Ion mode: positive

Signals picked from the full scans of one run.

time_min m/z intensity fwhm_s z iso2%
8.18 182.981 1.5e1 5 - -
8.20 149.018 1.1e1 6 - -
8.20 117.955 8.1e0 4 - -
8.21 143.960 1.7e1 4 - -
8.21 145.929 9.7e0 4 - -
8.22 149.952 7.1e0 7 - -
8.23 171.997 1.3e1 5 - -
8.24 112.518 1.1e1 10 - -
8.25 111.522 1.7e1 5 - -
8.26 228.196 4.6e1 12 - -
8.26 113.023 7.4e0 7 - -
8.26 112.514 7.1e0 4 - -
8.28 130.006 1.6e1 15 - -
8.29 154.988 1.8e1 6 - -
8.30 139.991 1.6e1 4 - -
8.30 236.929 6.1e0 3 - -
8.34 111.982 2.6e1 17 - -
8.35 143.964 1.8e1 3 - -
8.36 158.005 3.1e1 12 - -
8.36 208.949 6.1e0 5 - -
8.39 171.992 1.4e1 6 - -
8.40 110.017 3.0e1 12 - -
8.40 114.967 1.5e1 5 - -
8.40 137.970 7.2e0 5 - -
8.41 236.931 8.1e0 4 - -
8.42 112.016 4.5e1 33 - -
8.42 102.013 1.3e1 8 - -
8.42 201.006 9.1e0 4 - -
8.43 154.991 2.3e1 6 - -
8.43 102.091 1.2e1 15 - -
8.43 113.012 9.0e0 8 - -
8.43 100.014 8.1e0 4 - -
8.46 100.509 2.1e1 33 - -
8.46 126.964 6.1e0 3 - -
8.47 112.014 4.6e1 7 - -
8.47 186.954 4.3e1 6 - -
8.49 241.890 1.5e1 5 - -
8.50 143.042 7.1e0 5 - -
8.52 113.018 1.0e1 3 - -
8.52 149.950 8.1e0 4 - -
8.52 165.977 7.1e0 4 - -
8.53 158.002 2.8e1 10 - -
8.53 139.985 1.8e1 10 - -
8.53 112.516 1.1e1 6 - -
8.53 243.884 6.7e0 5 - -
8.54 110.018 2.9e1 12 - -
8.54 169.979 1.7e1 3 - -
8.54 171.144 6.1e0 3 - -
8.58 159.963 1.3e1 7 - -
8.58 100.007 7.3e0 3 - -
8.58 102.011 1.1e1 11 - -
8.59 111.517 1.3e1 5 - -
8.60 130.010 1.3e1 8 - -
8.61 100.507 2.6e1 19 - -
8.61 143.962 1.7e1 10 - -
8.62 115.970 2.3e1 10 - -
8.63 141.962 5.4e1 6 - -
8.63 111.520 1.1e1 5 - -
8.63 117.962 9.3e0 3 - -
8.63 265.110 1.6e1 3 - -
8.63 153.971 6.1e0 3 - -
8.64 241.886 1.5e1 8 - -
8.65 112.515 1.0e1 4 - -
8.65 228.195 6.1e0 4 - -
8.66 102.094 1.5e1 4 - -
8.66 291.198 8.9e0 3 - -
8.69 110.017 3.1e1 20 - -
8.69 100.011 8.1e0 8 - -
8.70 154.993 2.6e1 5 - -
8.71 114.972 1.1e1 6 - -
8.71 102.088 7.1e0 5 - -
8.73 158.002 2.7e1 20 - -
8.73 111.981 2.1e1 6 - -
8.73 117.957 7.1e0 5 - -
8.75 274.275 1.1e1 5 - -
8.76 184.989 1.2e1 8 - -
8.76 156.966 1.2e1 8 - -
8.79 102.091 1.0e1 7 - -
8.80 100.505 2.4e1 7 - -
8.82 128.952 5.3e1 14 - -
8.83 141.960 5.2e1 12 1 -
8.83 115.964 2.3e1 15 - -
8.84 169.979 1.8e1 13 - -
8.84 171.994 1.3e1 5 - -
8.85 337.267 6.1e0 4 - -
8.86 186.959 5.4e1 35 - -
8.86 140.989 8.5e0 3 - -
8.86 126.954 7.1e0 7 - -
8.87 100.510 1.9e1 14 - -
8.87 111.522 1.5e1 11 - -
8.90 201.009 7.6e0 5 - -
8.92 102.014 1.2e1 14 - -
8.93 130.008 1.5e1 6 - -
8.93 117.961 9.1e0 8 - -
8.96 139.987 2.3e1 17 - -
8.96 110.520 9.1e0 6 - -
8.96 297.239 9.1e0 5 - -
8.96 117.935 7.1e0 11 - -
8.96 100.011 7.1e0 2 - -
8.97 141.962 5.3e1 4 - -
